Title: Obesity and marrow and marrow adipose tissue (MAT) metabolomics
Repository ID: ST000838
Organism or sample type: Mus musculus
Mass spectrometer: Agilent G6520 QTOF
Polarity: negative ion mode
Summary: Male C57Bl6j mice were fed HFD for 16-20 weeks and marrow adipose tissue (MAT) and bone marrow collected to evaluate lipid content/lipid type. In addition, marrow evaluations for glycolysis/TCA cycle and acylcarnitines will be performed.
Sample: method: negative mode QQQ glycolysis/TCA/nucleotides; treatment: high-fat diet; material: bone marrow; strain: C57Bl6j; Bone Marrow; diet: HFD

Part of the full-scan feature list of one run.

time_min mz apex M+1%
8.16 143.020 1.7e3 -
8.16 1096.583 1.7e3 -
8.16 971.620 1.6e3 -
8.16 923.646 1.6e3 -
8.16 1090.582 1.6e3 -
8.16 1128.587 1.5e3 -
8.16 1107.563 1.4e3 -
8.16 854.679 1.4e3 -
8.16 608.796 1.4e3 -
8.16 814.689 1.4e3 -
8.16 1084.580 1.3e3 -
8.18 840.661 2.0e3 -
8.18 1077.583 1.8e3 -
8.18 744.773 1.6e3 -
8.18 944.631 1.6e3 -
8.18 1010.592 1.6e3 -
8.18 551.024 1.6e3 -
8.18 1180.542 1.5e3 -
8.18 951.620 1.4e3 -
8.18 1182.554 1.4e3 -
8.18 468.108 1.4e3 -
8.18 1098.569 1.4e3 -
8.18 1166.538 1.4e3 -
8.18 754.744 1.4e3 -
8.20 468.946 5.8e3 -
8.20 574.908 4.3e3 -
8.20 598.848 3.1e3 -
8.20 892.656 2.7e3 -
8.20 788.689 2.5e3 -
8.20 982.628 2.2e3 -
8.20 680.954 2.0e3 -
8.20 995.616 1.9e3 -
8.20 606.794 1.8e3 -
8.20 1080.599 1.6e3 -
8.20 850.708 1.5e3 -
8.21 470.858 2.6e3 -
8.21 1058.571 2.4e3 -
8.21 786.699 2.3e3 -
8.21 828.679 2.2e3 -
8.21 404.888 2.0e3 -
8.21 964.666 2.0e3 -
8.21 1088.584 2.0e3 -
8.21 812.697 2.0e3 -
8.21 988.647 1.9e3 77
8.21 1108.571 1.6e3 -
8.21 972.624 1.6e3 -
8.21 576.910 1.6e3 -
8.21 446.899 1.5e3 -
8.21 1153.573 1.5e3 -
8.21 533.987 1.4e3 -
8.21 910.680 1.3e3 -
8.23 778.707 2.8e3 -
8.23 720.730 2.6e3 -
8.23 198.971 2.6e3 -
8.23 950.621 2.5e3 -
8.23 1134.593 2.2e3 -
8.23 917.658 1.7e3 -
8.23 752.836 1.7e3 -
8.23 1078.577 1.6e3 -
8.23 906.694 1.6e3 -
8.23 1044.612 1.6e3 -
8.23 1036.624 1.5e3 -
8.23 552.944 1.4e3 -
8.23 1189.542 1.4e3 -
8.23 668.774 1.4e3 -
8.23 156.964 1.3e3 -
8.25 622.827 3.4e3 -
8.25 614.987 3.3e3 -
8.25 470.942 2.3e3 -
8.25 614.902 2.3e3 -
8.25 662.814 2.3e3 -
8.25 729.717 1.8e3 -
8.25 953.608 1.8e3 91
8.25 862.669 1.5e3 -
8.25 1126.574 1.5e3 -
8.25 777.720 1.5e3 -
8.25 435.953 1.4e3 -
8.25 978.619 1.4e3 -
8.25 962.635 1.3e3 -
8.26 550.948 3.4e3 -
8.26 734.791 1.9e3 -
8.26 801.710 1.7e3 -
8.26 1044.596 1.5e3 -
8.26 975.629 1.5e3 -
8.26 388.031 1.4e3 -
8.26 1166.551 1.4e3 -
8.26 945.632 1.3e3 -
8.28 508.939 5.9e3 -
8.28 469.026 3.8e3 -
8.28 590.943 2.6e3 -
8.28 112.052 2.0e3 -
8.28 1088.596 1.9e3 -
8.28 868.680 1.8e3 -
8.28 813.669 1.6e3 -
8.28 937.648 1.6e3 -
8.28 632.950 1.5e3 -
8.28 789.682 1.4e3 -
8.28 600.864 1.3e3 -
8.28 1138.570 1.3e3 -
8.30 730.713 4.0e3 -
8.30 622.754 3.2e3 -
8.30 893.650 1.9e3 -
8.30 1054.597 1.6e3 -
8.30 1042.613 1.5e3 -
8.30 956.657 1.4e3 -
8.30 907.670 1.4e3 -
8.30 1066.604 1.3e3 -
8.30 1124.571 1.3e3 -
8.30 760.696 1.3e3 -
8.31 574.992 5.1e3 -
8.31 646.873 2.8e3 -
8.31 322.888 2.2e3 -
8.31 786.688 2.0e3 -
8.31 787.681 2.0e3 -
8.31 826.702 2.0e3 -
8.31 944.632 1.9e3 -
8.31 672.773 1.8e3 -
8.31 1060.569 1.7e3 -
8.31 1062.608 1.6e3 -
8.31 1054.584 1.6e3 -
8.31 404.970 1.5e3 -
8.31 700.741 1.5e3 -
8.31 1081.579 1.5e3 -
8.31 810.875 1.4e3 -
8.33 580.903 2.9e3 -
8.33 556.857 2.7e3 -
8.33 638.945 2.4e3 -
8.33 247.986 2.3e3 -
8.33 837.667 1.9e3 -
8.33 865.662 1.9e3 -
8.33 948.621 1.8e3 -
8.33 1110.579 1.6e3 -
8.33 754.743 1.6e3 -
8.33 1013.628 1.3e3 -
8.35 598.954 5.2e3 -
8.35 402.975 3.7e3 -
8.35 509.020 3.6e3 -
8.35 680.864 2.4e3 -
8.35 1029.600 1.9e3 -
8.35 966.642 1.9e3 -
8.35 792.759 1.9e3 -
8.35 534.895 1.8e3 -
8.35 965.643 1.8e3 -
8.35 810.735 1.7e3 -
8.35 486.892 1.7e3 -
8.35 869.653 1.7e3 -
8.35 971.626 1.7e3 -
8.35 720.861 1.6e3 -
8.35 780.701 1.4e3 -
8.36 532.899 4.1e3 -
8.36 494.905 2.5e3 -
8.36 452.894 2.5e3 -
8.36 892.668 2.1e3 82
8.36 1082.581 2.0e3 -
8.36 814.680 1.5e3 -
8.36 558.855 1.5e3 -
8.36 790.689 1.5e3 -
8.36 1180.554 1.4e3 -
8.36 724.732 1.3e3 -
8.38 320.973 5.8e3 -
8.38 556.944 5.2e3 -
8.38 622.912 3.7e3 -
8.38 224.935 3.5e3 -
8.38 812.685 2.6e3 -
8.38 840.658 2.2e3 -
8.38 656.906 2.0e3 -
8.38 871.653 1.5e3 -
8.38 227.202 1.4e3 -
8.38 1006.620 1.3e3 -
8.38 1163.534 1.3e3 -
8.40 550.854 2.3e3 -
8.40 1040.600 2.0e3 -
8.40 870.661 1.9e3 -
8.40 1186.551 1.7e3 -
8.40 786.828 1.7e3 -
8.40 1018.613 1.7e3 -
8.40 886.656 1.7e3 -
8.40 1020.607 1.7e3 -
8.40 638.835 1.7e3 -
8.40 1112.558 1.7e3 -
8.40 656.993 1.6e3 -
8.40 768.868 1.5e3 -
8.41 388.941 3.5e3 -
8.41 844.648 1.9e3 -
8.41 510.852 1.8e3 -
8.41 920.633 1.6e3 -
8.41 364.979 1.5e3 -
8.41 1128.601 1.4e3 -
8.41 706.746 1.3e3 -
8.43 510.935 2.2e3 -
8.43 1056.585 1.9e3 -
8.43 996.615 1.8e3 -
8.43 974.631 1.6e3 -
8.43 1160.546 1.6e3 -
8.45 574.823 2.6e3 -
8.45 662.904 2.0e3 -
8.45 1105.582 1.7e3 -
8.45 701.717 1.6e3 -
8.45 748.724 1.5e3 -
8.45 953.625 1.5e3 -
